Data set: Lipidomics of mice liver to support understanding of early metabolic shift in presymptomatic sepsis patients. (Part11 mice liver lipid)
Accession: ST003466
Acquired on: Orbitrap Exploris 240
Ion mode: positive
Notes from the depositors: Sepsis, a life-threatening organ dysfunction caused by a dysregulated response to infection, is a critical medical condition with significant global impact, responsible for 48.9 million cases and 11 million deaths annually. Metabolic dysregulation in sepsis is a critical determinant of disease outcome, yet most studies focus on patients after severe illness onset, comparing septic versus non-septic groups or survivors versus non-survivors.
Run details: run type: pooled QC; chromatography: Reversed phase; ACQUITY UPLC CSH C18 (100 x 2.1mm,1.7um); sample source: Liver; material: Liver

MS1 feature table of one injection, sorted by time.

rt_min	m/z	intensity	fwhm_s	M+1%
9.74	1260.879	1.1e6	5	78
9.74	1160.233	1.1e6	11	98
9.74	1109.170	1.0e6	10	67
9.74	1134.200	8.3e5	12	62
9.74	883.688	7.2e5	11	-
9.74	962.538	6.4e5	12	-
9.74	952.304	4.8e5	4	-
9.74	876.504	3.9e5	8	-
9.75	814.535	4.6e6	11	-
9.75	900.571	1.2e6	13	64
9.75	864.568	5.0e5	6	-
9.75	831.505	4.9e5	10	-
9.75	907.244	3.2e5	7	-
9.76	808.583	3.6e6	14	50
9.76	927.269	2.9e6	11	-
9.76	822.594	8.0e5	9	-
9.76	994.558	7.5e5	13	-
9.76	851.560	6.9e5	13	-
9.76	836.514	5.8e5	14	-
9.78	811.681	1.3e6	4	-
9.78	824.556	1.0e6	13	-
9.78	929.267	8.8e5	7	-
9.78	966.562	7.9e5	13	-
9.78	1164.232	5.3e5	11	-
9.78	862.250	4.7e5	9	-
9.78	1032.172	3.6e5	8	-
9.79	877.158	2.2e6	15	87
9.79	798.599	5.8e5	3	-
9.80	868.653	4.7e5	14	87
9.80	223.064	3.6e5	5	-
9.81	909.202	4.3e5	8	-
9.81	863.252	3.9e5	10	83
9.81	554.175	3.4e5	15	-
9.82	818.568	2.2e6	9	53
9.82	858.597	1.3e6	9	51
9.83	890.282	2.9e6	10	89
9.83	895.096	3.7e5	5	-
9.83	1195.221	3.3e5	10	-
9.84	899.140	2.1e6	8	-
9.84	908.201	5.3e5	8	-
9.84	896.300	4.2e5	5	-
9.85	915.116	4.4e6	8	84
9.85	920.201	1.7e6	10	87
9.85	881.158	6.9e5	14	-
9.85	910.209	5.8e5	11	-
9.85	912.213	3.3e5	11	-
9.86	900.141	2.2e6	7	88
9.88	1100.266	1.1e6	10	109
9.88	587.465	8.5e5	10	38
9.88	1067.132	4.5e5	7	57
9.88	1065.133	3.7e5	8	-
9.89	815.214	2.3e6	10	83
9.89	852.249	1.0e6	20	-
9.89	582.509	9.2e5	10	40
9.89	1086.248	5.6e5	11	105
9.91	603.439	6.8e5	10	40
9.92	1072.234	2.3e6	8	93
9.92	878.284	8.7e5	10	81
9.92	1103.265	6.2e5	12	64
9.95	282.905	3.2e5	14	-
9.96	936.305	5.8e5	12	-
10.01	1030.278	1.3e6	12	102
10.02	1005.245	1.2e6	10	-
10.02	709.514	5.0e5	9	-
10.03	848.615	8.2e5	14	-
10.03	1045.290	6.2e5	10	68
10.03	1023.175	3.1e5	6	-
10.04	1002.246	2.5e6	9	97
10.04	760.237	2.5e6	12	70
10.04	1058.311	1.2e6	10	86
10.05	1006.243	7.3e5	10	-
10.05	937.305	5.0e5	13	-
10.05	738.550	4.2e5	8	-
10.06	945.576	1.2e6	3	-
10.06	787.727	7.4e5	3	-
10.06	1044.298	6.3e5	16	-
10.06	929.249	5.7e5	8	-
10.06	849.620	5.0e5	14	-
10.06	855.574	4.9e5	13	-
10.07	971.560	5.3e5	13	-
10.08	768.555	3.8e6	8	52
10.08	877.575	1.2e6	12	-
10.08	866.543	7.3e5	13	-
10.08	841.580	4.6e5	6	-
10.09	805.575	2.7e6	9	-
10.09	1199.376	1.4e6	9	-
10.09	1232.870	1.2e6	9	83
10.09	859.692	1.0e6	11	64
10.09	794.606	9.5e5	8	46
10.09	807.587	8.6e5	6	-
10.09	1240.364	7.6e5	6	119
10.09	786.424	7.1e5	12	167
10.09	872.559	6.7e5	12	-
10.09	748.587	6.3e5	11	60
10.09	816.569	4.9e5	6	73
10.10	827.562	8.9e5	9	-
10.10	1202.882	7.2e5	7	-
10.10	1263.354	6.0e5	7	95
10.10	1249.373	5.3e5	6	-
10.10	970.210	5.2e5	11	-
10.10	835.058	5.0e5	10	-
10.10	764.232	4.4e5	10	-
10.11	797.591	3.0e6	8	98
10.11	809.084	3.0e6	11	-
10.11	412.778	1.9e6	11	46
10.11	203.086	1.7e6	10	-
10.11	1190.388	1.6e6	6	143
10.11	840.069	1.5e6	12	-
10.11	1198.374	1.5e6	8	119
10.11	1043.300	1.2e6	11	-
10.11	938.538	1.1e6	16	61
10.11	844.652	7.5e5	15	77
10.11	203.081	7.4e5	8	-
10.11	1266.356	7.1e5	7	-
10.11	1006.527	4.8e5	15	-
10.11	822.087	4.7e5	5	-
10.11	1266.856	4.7e5	8	-
10.11	723.534	3.6e5	10	-
10.12	870.552	2.8e6	14	60
10.12	1224.377	2.0e6	8	128
10.12	818.607	1.6e6	9	58
10.12	1201.379	1.6e6	6	94
10.12	1016.266	1.3e6	16	49
10.12	1241.356	8.6e5	8	-
10.12	848.557	8.4e5	9	-
10.12	1199.876	8.4e5	7	78
10.12	1011.250	7.0e5	7	-
10.12	842.084	5.5e5	8	-
10.12	1010.249	5.3e5	7	-
10.12	902.566	4.9e5	7	-
10.12	871.052	4.5e5	6	-
10.13	806.076	2.8e6	10	72
10.13	1232.363	1.0e6	8	-
10.13	1233.869	6.8e5	6	-
10.13	1248.879	6.0e5	6	-
10.13	860.522	5.0e5	14	-
10.13	905.044	4.4e5	12	-
10.13	477.756	3.8e5	16	-
10.15	839.570	1.4e6	9	57
10.15	1267.366	8.6e5	6	-
10.15	990.187	7.8e5	8	-
10.15	873.560	6.8e5	11	-
10.15	1239.870	6.7e5	8	-
10.15	868.545	5.4e5	14	-
10.15	878.578	5.1e5	10	-
10.15	892.545	4.8e5	7	-
10.15	227.451	4.0e5	12	-
10.16	876.570	2.3e6	13	-
10.16	1201.878	1.6e6	8	-
10.16	942.560	1.3e6	14	57
10.16	967.210	1.1e6	8	71
10.16	970.555	1.1e6	14	-
10.16	810.086	7.6e5	10	-
10.16	835.555	6.0e5	7	-
10.16	720.546	5.4e5	14	-
10.16	784.587	4.6e5	7	-
10.16	854.575	4.0e5	14	-
10.17	1015.268	2.1e6	15	-
10.17	1040.302	2.0e6	10	89
10.17	1026.281	1.6e6	13	94
10.17	1008.162	1.1e6	12	-
10.17	906.549	6.2e5	14	66
10.17	867.540	5.4e5	5	-
10.18	874.065	6.9e5	3	89
10.18	1010.164	5.8e5	5	-
10.18	928.530	4.8e5	14	-
10.18	1001.269	4.2e5	6	-
10.18	628.194	3.9e5	27	-
10.18	734.571	3.4e5	7	-
10.19	991.189	9.1e5	14	59
10.19	807.571	4.3e5	8	-
10.20	718.538	4.5e6	14	43
10.20	658.540	3.5e6	10	47
10.20	1005.168	1.8e6	12	97
10.20	1399.072	5.7e5	4	-
10.21	893.559	8.5e5	14	-
10.21	1009.162	8.1e5	9	-
10.21	989.184	6.5e5	8	-
10.21	1044.284	5.4e5	9	-
10.22	850.573	3.4e5	4	-
10.23	796.582	5.2e5	11	-
10.24	663.495	2.4e6	7	40
10.24	679.471	2.0e6	9	-
10.25	608.525	4.1e6	11	41
10.25	613.480	3.2e6	8	47
10.25	629.454	2.6e6	9	48
10.25	1065.132	3.5e5	9	-
10.27	636.556	1.1e6	6	49
10.27	686.572	1.1e6	7	35
10.27	650.572	5.7e5	5	40
10.27	1070.220	5.2e5	7	-
10.27	700.587	4.5e5	8	59
10.28	1100.266	3.7e6	10	103
10.28	1072.233	3.5e6	7	106
10.28	1071.218	6.2e5	7	-
10.28	1032.275	3.5e5	8	47
10.29	728.230	1.1e6	9	74
10.29	1086.249	1.0e6	8	103
10.30	1066.132	3.5e5	6	104
10.34	802.284	2.1e6	9	78
10.34	1160.233	1.7e6	9	-
10.34	1133.201	8.7e5	7	92
10.34	781.248	3.6e5	4	-
10.35	1105.171	3.1e6	10	-
10.35	957.281	4.9e5	5	-
10.35	763.236	4.1e5	7	50
10.36	855.149	3.9e6	7	-
10.36	856.150	3.5e6	7	85
10.36	1104.171	2.5e6	13	-
10.36	839.173	1.6e6	11	-
10.36	968.299	8.8e5	5	62
10.38	878.266	3.8e6	7	60
10.38	760.237	2.2e6	19	-
10.38	1161.233	2.0e6	8	116
10.38	982.313	1.4e6	7	-
10.38	893.285	9.7e5	5	-
10.38	702.214	5.0e5	14	-
10.38	892.215	4.9e5	5	-
10.39	1106.170	2.9e6	9	72
10.39	840.172	1.4e6	7	85
10.39	867.249	1.1e6	8	-
10.39	848.234	9.2e5	5	-
10.39	801.161	8.9e5	10	-
10.40	890.282	2.5e6	10	-
10.40	983.315	1.5e6	8	66
10.40	812.518	1.3e6	17	-
10.40	859.147	9.0e5	9	57
10.40	956.280	8.9e5	8	-
10.41	877.268	4.6e6	8	-
10.41	927.251	2.5e6	12	64
10.41	891.283	2.4e6	8	85
10.41	762.236	1.2e6	12	-
10.41	718.575	1.1e6	10	69
10.41	850.623	1.0e6	6	-
10.41	689.513	9.9e5	6	-
10.41	786.648	9.1e5	5	-
10.42	223.064	8.4e5	4	-
10.43	860.236	2.3e6	10	-
10.43	852.506	1.5e6	10	-
10.43	788.029	1.4e6	10	-
10.43	841.216	1.4e6	8	-
10.43	357.067	1.0e6	10	-
10.44	203.086	4.4e6	11	-
10.44	806.504	2.6e6	12	-
10.44	1045.334	1.8e6	10	-
10.44	684.556	1.6e6	8	-
10.44	1000.073	1.5e6	5	-
10.44	929.248	1.4e6	6	-
10.44	891.212	9.9e5	6	-
10.44	744.260	6.1e5	6	-
10.45	225.043	1.8e6	11	-
10.45	445.120	1.8e6	11	-
10.45	1014.305	1.4e6	12	-
10.45	761.239	1.2e6	15	-
10.46	268.978	3.9e6	10	-
10.46	1024.304	2.6e6	7	-
10.46	1039.316	2.3e6	15	-
10.46	627.535	1.6e6	7	-
10.46	300.062	1.3e6	8	-
10.46	1061.348	9.6e5	9	-
10.47	963.251	4.5e6	13	-
10.47	1025.301	3.9e6	12	-
10.47	999.114	3.1e6	10	94
10.47	861.237	2.8e6	10	-
10.47	787.530	1.9e6	6	-
10.47	835.273	1.4e6	4	-
10.47	249.826	1.3e6	12	-
10.47	227.449	1.3e6	10	-
10.47	250.076	1.2e6	12	-
10.47	1049.300	1.2e6	8	-
10.47	250.325	9.2e5	13	-
10.48	285.010	3.5e6	9	-
10.48	841.643	2.8e6	8	53
10.48	849.620	2.6e6	10	-
10.48	371.101	2.2e6	13	-
10.48	745.556	1.5e6	14	-
10.48	341.018	1.5e6	6	-
10.48	281.051	1.3e6	10	-
10.48	301.059	1.2e6	11	-
10.48	250.068	1.1e6	8	-
10.48	227.452	1.0e6	7	-
10.49	299.062	5.0e6	12	-
10.49	1060.348	2.7e6	11	-
10.49	999.465	2.6e6	12	82
10.49	1002.148	2.5e6	9	-
10.49	429.089	2.0e6	7	-
10.49	1012.305	1.7e6	8	-
10.49	249.577	1.7e6	11	-
10.49	983.264	1.6e6	11	-
10.49	415.037	1.5e6	11	-
10.49	283.030	1.0e6	7	-
10.49	685.559	8.9e5	10	-
10.50	706.495	2.6e6	8	-
10.50	308.026	2.3e6	8	-
10.50	1013.305	1.9e6	12	-
10.50	739.552	1.8e6	11	-
10.50	874.488	1.8e6	15	-
10.50	248.059	1.1e6	12	-
10.52	1051.299	1.0e6	6	-
10.52	266.999	8.3e5	9	-
10.52	788.532	7.7e5	5	-
10.53	764.574	3.8e6	10	59
10.53	744.553	2.8e6	13	-
10.53	807.510	1.4e6	12	-
10.53	1049.200	1.2e6	10	-
10.53	1172.306	8.8e5	5	-
10.54	750.559	2.5e6	10	54
10.54	1050.302	9.5e5	4	-
10.54	249.568	9.1e5	5	-
10.54	813.521	8.6e5	6	-
10.55	1398.991	9.8e5	6	112
10.56	748.586	1.2e6	5	-
10.56	283.030	4.7e5	4	-
10.56	930.246	4.3e5	7	-
10.57	875.491	4.7e5	5	-
10.58	685.436	4.4e6	8	51
10.58	955.283	6.7e5	6	65
10.58	249.818	5.7e5	4	-
10.59	701.410	3.6e6	11	44
10.59	1101.266	1.2e6	12	-
10.59	1074.231	7.0e5	6	-
10.59	818.279	5.6e5	14	-
10.60	628.195	5.2e5	25	-
10.60	1050.198	5.0e5	4	-
10.60	1195.220	4.4e5	11	-
10.60	910.218	4.0e5	4	-
10.60	936.460	3.8e5	3	-
10.61	821.625	5.5e5	9	-
10.64	968.299	3.6e5	5	-
10.64	817.555	3.4e5	3	-
10.65	990.235	9.5e5	11	-
10.65	540.452	3.7e5	6	-
10.66	819.279	3.6e5	15	-
10.68	949.199	6.4e5	10	83
10.69	1042.300	1.0e6	7	-
10.69	1041.305	9.6e5	7	-
10.69	925.271	9.1e5	58	-
10.69	1196.219	4.4e5	10	-
10.70	1012.262	2.4e6	9	92
10.70	540.535	7.4e5	11	43
10.70	1011.251	4.0e5	9	-
10.70	806.569	3.7e5	13	65
10.71	1044.295	4.5e5	8	37
10.71	991.237	3.1e5	9	-
10.72	825.619	4.5e5	16	-
10.72	790.612	4.0e5	18	-
10.77	824.616	8.5e5	17	-
10.84	855.150	5.9e5	13	84
10.84	608.525	4.9e5	11	45
10.84	629.454	3.6e5	10	-
10.86	862.251	2.9e6	9	88
10.86	876.266	7.4e5	11	75
10.86	613.481	5.0e5	11	-
10.87	1040.330	5.8e5	16	-
10.87	660.556	3.3e5	7	-
10.88	617.514	1.0e6	9	35
10.88	910.217	7.3e5	10	92
10.88	817.193	6.8e5	11	-
10.88	818.195	6.4e5	10	74
10.88	1042.334	5.1e5	14	58
10.88	337.274	3.7e5	7	-
10.89	676.588	3.6e6	9	48
10.89	1256.002	1.8e6	7	87
10.89	720.590	1.7e6	12	-
10.89	690.604	7.9e5	9	45
10.89	822.636	3.5e5	14	-
10.90	815.626	1.1e6	12	-
10.90	661.554	3.9e5	9	-
10.91	836.616	4.3e6	11	54
10.91	657.473	2.3e6	10	31
10.91	766.536	2.1e6	12	51
10.91	912.216	5.9e5	11	61
10.91	1134.198	4.5e5	13	-
10.91	1108.168	3.5e5	13	47
10.92	721.594	7.9e5	13	-
10.92	835.601	7.7e5	10	-
10.92	828.506	5.7e5	12	42
10.92	782.504	4.5e5	11	-
10.92	1488.101	3.5e5	8	111
10.93	774.601	3.3e6	13	50
10.93	1104.171	9.2e5	15	95
10.93	1160.232	4.4e5	12	101
10.94	747.563	8.0e5	12	-
10.94	794.607	6.4e5	10	54
10.94	850.488	5.0e5	13	51
10.94	1133.201	4.2e5	14	-
10.95	834.599	1.5e6	11	-
10.95	788.518	6.0e5	12	-
10.98	878.244	8.3e5	9	-
10.98	1132.201	4.0e5	13	-
10.98	1090.248	3.1e5	24	45
10.99	1087.251	7.3e5	26	97
11.00	752.559	1.1e6	12	52
11.01	776.559	1.5e6	12	52
11.01	879.245	6.6e5	11	89
11.02	839.633	3.3e5	24	34
11.04	771.572	5.1e5	14	-
11.09	746.606	2.0e6	17	49
11.10	670.188	3.9e6	10	66
11.10	774.253	1.7e6	11	77
